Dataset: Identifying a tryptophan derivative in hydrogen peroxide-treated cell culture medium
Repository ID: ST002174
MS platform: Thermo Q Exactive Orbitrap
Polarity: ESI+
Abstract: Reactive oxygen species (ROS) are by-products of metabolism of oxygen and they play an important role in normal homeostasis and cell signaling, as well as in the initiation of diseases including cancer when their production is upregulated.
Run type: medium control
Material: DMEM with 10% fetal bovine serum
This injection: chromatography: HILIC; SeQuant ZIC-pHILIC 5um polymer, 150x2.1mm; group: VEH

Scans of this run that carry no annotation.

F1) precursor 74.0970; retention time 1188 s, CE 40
{59.0786, 2}
{74.0970, 100}

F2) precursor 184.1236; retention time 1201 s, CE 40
{50.6501, 80}
{52.2341, 99}
{57.5893, 74}
{83.1413, 81}
{100.6944, 82}
{107.9438, 86}
{149.6084, 84}
{157.0808, 100}

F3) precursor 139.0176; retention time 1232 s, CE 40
{50.8011, 55}
{56.9655, 100}
{57.8008, 69}
{75.5347, 63}
{77.6832, 61}
{115.4094, 57}
{120.1760, 57}
{121.0403, 94}
{127.0578, 58}

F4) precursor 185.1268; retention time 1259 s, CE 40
{64.0508, 55}
{75.0763, 100}
{122.0845, 37}
{157.0799, 20}
{167.1029, 18}
{185.1272, 80}

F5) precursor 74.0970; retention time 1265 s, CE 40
{56.1272, 2}
{74.0970, 100}

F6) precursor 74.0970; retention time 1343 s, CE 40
{63.7464, 2}
{74.0970, 100}

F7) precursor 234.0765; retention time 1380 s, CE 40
{144.9932, 65}
{208.2478, 27}
{226.1867, 31}
{234.0764, 100}

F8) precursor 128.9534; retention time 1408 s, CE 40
{51.2881, 18}
{51.2907, 22}
{57.2235, 19}
{59.5273, 22}
{62.9825, 25}
{88.3564, 18}
{125.3719, 22}
{128.9538, 100}

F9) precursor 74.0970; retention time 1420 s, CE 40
{69.8135, 2}
{74.0970, 100}

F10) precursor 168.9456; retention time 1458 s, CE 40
{103.7142, 7}
{108.6872, 7}
{113.2051, 8}
{123.2154, 9}
{128.9537, 100}

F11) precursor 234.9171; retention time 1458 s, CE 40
{62.9824, 7}
{115.0776, 6}
{128.9536, 100}
{151.8497, 7}
{157.0788, 7}

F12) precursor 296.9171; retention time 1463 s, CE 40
{125.9172, 12}
{128.9537, 68}
{144.9427, 11}
{157.0835, 15}
{176.9523, 12}
{186.9410, 16}
{217.0097, 100}
{226.1937, 17}
{234.9168, 37}

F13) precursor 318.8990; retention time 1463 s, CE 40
{62.9825, 5}
{128.9536, 100}
{133.8399, 3}
{151.8117, 3}
{216.1927, 5}
{216.2174, 26}
{234.9175, 8}
{274.9096, 64}
{288.6982, 4}

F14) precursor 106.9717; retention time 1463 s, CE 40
{55.8864, 77}
{56.5480, 81}
{57.3765, 82}
{69.8115, 96}
{78.2658, 95}
{79.5887, 94}
{86.9103, 84}
{95.8782, 100}

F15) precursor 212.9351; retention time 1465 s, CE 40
{59.4809, 94}
{66.3739, 88}
{67.5046, 99}
{71.3243, 100}
{88.0764, 94}

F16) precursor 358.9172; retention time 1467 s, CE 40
{51.9759, 89}
{128.9533, 82}
{173.9886, 78}
{228.0910, 79}
{279.2502, 91}
{353.4193, 100}

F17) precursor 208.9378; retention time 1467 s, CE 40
{56.5321, 7}
{58.2996, 7}
{105.6155, 6}
{112.5576, 7}
{128.9534, 100}
{157.6715, 7}
{186.9404, 9}

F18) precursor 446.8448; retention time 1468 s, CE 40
{58.9768, 6}
{67.0518, 5}
{128.9536, 100}
{157.0779, 7}
{201.7670, 6}
{304.9977, 6}
{340.8807, 8}
{374.8204, 6}
{446.8458, 89}

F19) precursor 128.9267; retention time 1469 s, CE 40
{56.5498, 5}
{56.5670, 6}
{61.9746, 7}
{62.9824, 100}

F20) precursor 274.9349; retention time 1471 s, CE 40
{62.9825, 4}
{128.9536, 100}
{157.0781, 3}
{158.0565, 3}
{197.1848, 3}
{234.9172, 6}
{263.1304, 3}

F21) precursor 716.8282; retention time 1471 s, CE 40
{62.9823, 6}
{128.9536, 85}
{226.1972, 6}
{228.9558, 6}
{230.0381, 6}
{347.7933, 7}
{398.2601, 6}
{427.3192, 6}
{446.8444, 13}
{486.8387, 100}
{499.8286, 41}
{530.8240, 28}
{631.4525, 5}

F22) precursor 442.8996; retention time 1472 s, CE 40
{58.0291, 64}
{78.9404, 80}
{79.0941, 79}
{226.1912, 100}
{353.4350, 83}
{382.8516, 89}
{403.8640, 77}

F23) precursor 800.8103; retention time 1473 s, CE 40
{62.9823, 6}
{124.9878, 5}
{128.9536, 54}
{243.1949, 6}
{552.8089, 100}
{628.3224, 7}

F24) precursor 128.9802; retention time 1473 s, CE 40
{61.9747, 8}
{62.9824, 100}
{87.1126, 6}

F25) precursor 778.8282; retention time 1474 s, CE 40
{85.0501, 15}
{128.9536, 71}
{134.9421, 15}
{226.1929, 21}
{432.9723, 14}
{446.8480, 18}
{486.8403, 100}
{530.8276, 83}
{710.8597, 26}

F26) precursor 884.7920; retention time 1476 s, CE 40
{57.0621, 33}
{128.9535, 99}
{268.0038, 26}
{279.2444, 36}
{324.8280, 32}
{570.3399, 30}
{572.5086, 27}
{592.7984, 32}
{605.7950, 41}
{628.3180, 42}
{636.7870, 100}
{863.7792, 33}

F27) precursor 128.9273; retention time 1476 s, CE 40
{55.8752, 5}
{58.4165, 6}
{61.9745, 13}
{62.9824, 100}
{78.2681, 8}
{83.5576, 6}
{88.3577, 6}
{92.4791, 6}

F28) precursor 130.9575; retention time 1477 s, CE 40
{69.8128, 92}
{73.5009, 71}
{88.3566, 100}
{100.5308, 84}
{110.1210, 69}
{111.0237, 71}
{115.4056, 86}

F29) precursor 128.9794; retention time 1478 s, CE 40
{61.9745, 9}
{62.9824, 100}
{64.9049, 6}

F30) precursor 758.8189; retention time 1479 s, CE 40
{59.9080, 28}
{97.0883, 24}
{128.9534, 88}
{133.8456, 29}
{157.0844, 29}
{279.2490, 37}
{338.9640, 28}
{438.7176, 25}
{463.7327, 31}
{519.8251, 39}
{541.8182, 100}

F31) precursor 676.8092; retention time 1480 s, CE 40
{62.9826, 8}
{116.8484, 5}
{128.9536, 72}
{215.0694, 77}
{226.1936, 6}
{248.2875, 5}
{279.2518, 7}
{552.8101, 100}
{633.9441, 6}

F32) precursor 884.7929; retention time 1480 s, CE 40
{85.1129, 26}
{99.8862, 25}
{128.9533, 90}
{151.8535, 26}
{186.9370, 36}
{592.8017, 47}
{605.7955, 40}
{636.7891, 100}

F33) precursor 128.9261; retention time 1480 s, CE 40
{55.4596, 7}
{61.9746, 14}
{62.9824, 100}
{87.2875, 8}
{88.3619, 9}

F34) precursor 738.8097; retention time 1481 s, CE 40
{101.8522, 9}
{128.9534, 42}
{552.8117, 100}
{552.9077, 16}
{709.8957, 17}

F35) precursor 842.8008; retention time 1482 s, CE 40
{64.9259, 53}
{82.0848, 48}
{128.9530, 100}
{224.8169, 46}
{548.2759, 46}
{572.8040, 84}
{594.7948, 70}
{625.8001, 61}
{710.8290, 56}
{710.9444, 79}
{821.0739, 62}

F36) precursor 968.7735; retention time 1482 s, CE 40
{62.9823, 9}
{128.9537, 52}
{133.8419, 8}
{214.8094, 100}
{279.2662, 7}
{347.0742, 6}
{460.7518, 7}
{514.8428, 7}
{599.2665, 6}
{628.3329, 7}
{658.6624, 7}
{658.7745, 80}
{689.7733, 9}
{706.7488, 7}
{720.7729, 22}
{870.7800, 8}
{904.7867, 7}

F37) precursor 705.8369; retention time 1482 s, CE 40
{80.9008, 31}
{128.9531, 38}
{152.8730, 34}
{227.7806, 37}
{466.8400, 100}
{630.6383, 36}

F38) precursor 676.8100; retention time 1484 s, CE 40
{78.1046, 4}
{100.8527, 4}
{109.0018, 5}
{128.9534, 62}
{176.7991, 5}
{279.2648, 6}
{337.0079, 5}
{337.9686, 5}
{353.4380, 6}
{552.7172, 7}
{552.8097, 100}

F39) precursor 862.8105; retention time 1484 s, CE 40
{58.0651, 12}
{128.9535, 40}
{145.8999, 18}
{222.8285, 13}
{279.2584, 18}
{452.2775, 16}
{506.7090, 15}
{552.8080, 100}
{614.8066, 30}
{710.0083, 22}

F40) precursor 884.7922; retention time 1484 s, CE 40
{96.9960, 7}
{120.9193, 8}
{128.9535, 23}
{214.8056, 100}
{214.8309, 16}
{327.8242, 7}
{353.4014, 8}
{485.2487, 8}
{592.8003, 12}
{605.7950, 19}
{636.7889, 27}

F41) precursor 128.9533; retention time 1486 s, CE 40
{58.9841, 2}
{61.9747, 3}
{62.9824, 36}
{128.9536, 100}

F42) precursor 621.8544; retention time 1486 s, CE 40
{51.2071, 50}
{51.2926, 61}
{75.6392, 48}
{78.2709, 65}
{81.1443, 45}
{100.5354, 66}
{108.3608, 55}
{114.7664, 71}
{115.4069, 54}
{128.9540, 100}
{435.8539, 89}
{440.7714, 66}

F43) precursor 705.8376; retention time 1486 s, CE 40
{90.0651, 29}
{128.9539, 45}
{157.0788, 43}
{327.1195, 33}
{367.8749, 32}
{439.7305, 34}
{466.8417, 100}
{488.8397, 38}
{635.0029, 36}

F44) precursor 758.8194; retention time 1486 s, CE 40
{108.0011, 26}
{114.0234, 28}
{128.9536, 100}
{165.1943, 30}
{171.9104, 27}
{186.9344, 32}
{226.2044, 30}
{281.1378, 31}
{326.9299, 32}
{330.2523, 28}
{346.0555, 29}
{519.8225, 61}
{541.8178, 100}
{628.3617, 37}
{663.5069, 30}
{711.5344, 33}

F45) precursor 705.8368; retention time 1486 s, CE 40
{133.8457, 44}
{279.2595, 44}
{466.8403, 100}
{499.1418, 42}

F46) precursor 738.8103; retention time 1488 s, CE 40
{55.9807, 11}
{61.0150, 12}
{92.9713, 12}
{128.9534, 51}
{194.0703, 13}
{238.9440, 13}
{552.8110, 100}
{710.8052, 26}

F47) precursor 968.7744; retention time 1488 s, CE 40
{62.9824, 15}
{77.9540, 11}
{95.9997, 11}
{128.9536, 71}
{157.0841, 12}
{173.8624, 11}
{226.1061, 12}
{279.2495, 11}
{353.4337, 14}
{471.9408, 11}
{555.5282, 11}
{628.3655, 16}
{658.7734, 100}
{689.7717, 12}
{709.7426, 16}
{720.7709, 37}

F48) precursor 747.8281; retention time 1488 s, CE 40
{59.0368, 34}
{128.9534, 50}
{499.8260, 100}
{628.3127, 42}
{710.0385, 71}

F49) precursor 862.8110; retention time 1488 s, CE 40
{54.0688, 15}
{111.9572, 20}
{117.9536, 17}
{128.9530, 51}
{248.7541, 15}
{353.4174, 22}
{552.8088, 100}

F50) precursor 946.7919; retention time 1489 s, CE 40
{110.9693, 52}
{128.9531, 59}
{174.1261, 51}
{253.9456, 59}
{538.4468, 54}
{592.8022, 63}
{605.7915, 53}
{606.3207, 58}
{611.5792, 53}
{636.7943, 79}
{710.1735, 100}

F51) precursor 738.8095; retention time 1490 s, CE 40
{128.9538, 67}
{209.8804, 17}
{279.2614, 20}
{353.4228, 17}
{552.8102, 100}
{712.0072, 50}

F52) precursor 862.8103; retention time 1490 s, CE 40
{81.9754, 19}
{122.0952, 20}
{128.9540, 46}
{226.1901, 21}
{410.1685, 18}
{552.8118, 100}
{593.3600, 19}

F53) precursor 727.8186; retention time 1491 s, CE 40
{90.9642, 16}
{94.8630, 15}
{110.9617, 16}
{128.9535, 100}
{277.9824, 17}
{327.8900, 20}
{519.8235, 53}
{541.8238, 83}
{709.6884, 31}

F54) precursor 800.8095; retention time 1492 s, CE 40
{67.0412, 5}
{128.9535, 39}
{186.9386, 6}
{302.7656, 6}
{305.2446, 7}
{462.1039, 7}
{510.4289, 6}
{552.8101, 100}
{614.8020, 11}
{628.3657, 6}
{709.6733, 11}

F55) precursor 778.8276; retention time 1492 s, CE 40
{104.8577, 15}
{128.9537, 96}
{279.2502, 19}
{486.8393, 100}
{530.8256, 51}
{628.3184, 18}
{710.1797, 31}

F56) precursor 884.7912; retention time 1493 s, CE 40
{102.9364, 46}
{128.9539, 83}
{150.0735, 46}
{157.0792, 48}
{471.9007, 52}
{541.7892, 54}
{592.8007, 60}
{605.7864, 55}
{628.3444, 100}
{636.7926, 64}

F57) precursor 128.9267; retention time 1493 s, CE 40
{51.2916, 8}
{61.9746, 11}
{62.9824, 100}
{83.2461, 7}
{110.7943, 6}

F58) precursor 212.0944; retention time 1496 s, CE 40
{72.0814, 14}
{92.0531, 13}
{207.1138, 16}
{212.0954, 100}

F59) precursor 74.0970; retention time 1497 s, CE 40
{56.3205, 2}
{56.8803, 3}
{68.5781, 2}
{68.6275, 2}
{74.0971, 100}

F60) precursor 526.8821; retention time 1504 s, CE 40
{60.0672, 10}
{96.9969, 12}
{128.9534, 17}
{157.0800, 11}
{174.8523, 12}
{183.9188, 10}
{186.9442, 13}
{215.0568, 45}
{215.0838, 100}
{233.7818, 12}
{237.1187, 10}
{279.2532, 17}
{340.8818, 41}
{358.8915, 11}

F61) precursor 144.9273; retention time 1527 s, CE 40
{61.9908, 4}
{62.9297, 52}
{121.9663, 100}
{144.9274, 4}

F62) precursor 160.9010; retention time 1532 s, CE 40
{66.9594, 28}
{121.1195, 26}
{133.8407, 34}
{160.9013, 100}

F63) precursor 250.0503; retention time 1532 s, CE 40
{104.9829, 25}
{157.0755, 23}
{160.9666, 69}
{183.0098, 22}
{250.0506, 100}

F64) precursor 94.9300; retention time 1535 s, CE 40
{54.9921, 12}
{68.0500, 18}
{94.9302, 100}

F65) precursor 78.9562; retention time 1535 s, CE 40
{50.9022, 37}
{63.9984, 88}
{78.9564, 100}

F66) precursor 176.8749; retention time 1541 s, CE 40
{62.0687, 1}
{133.8390, 1}
{176.8751, 100}

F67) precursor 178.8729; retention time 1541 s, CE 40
{62.6589, 13}
{67.1378, 13}
{68.1421, 13}
{93.7464, 13}
{94.6642, 14}
{125.4731, 12}
{178.8734, 100}

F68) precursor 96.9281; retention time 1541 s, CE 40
{71.3221, 15}
{83.9992, 13}
{96.9284, 100}

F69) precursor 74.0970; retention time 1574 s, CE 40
{62.0391, 3}
{62.5363, 2}
{71.4032, 2}
{74.0970, 100}

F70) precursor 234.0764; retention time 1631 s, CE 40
{69.0557, 25}
{133.8474, 30}
{144.9928, 100}
{190.0418, 29}
{226.2048, 30}
{234.0773, 93}

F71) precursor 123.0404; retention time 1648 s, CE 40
{92.8632, 15}
{100.0247, 98}
{101.0101, 16}
{118.0351, 100}

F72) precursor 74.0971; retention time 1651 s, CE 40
{50.1832, 2}
{51.0703, 2}
{62.7627, 2}
{72.5716, 2}
{74.0971, 100}

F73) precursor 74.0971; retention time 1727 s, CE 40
{56.5493, 3}
{63.5112, 2}
{69.4310, 2}
{74.0970, 100}
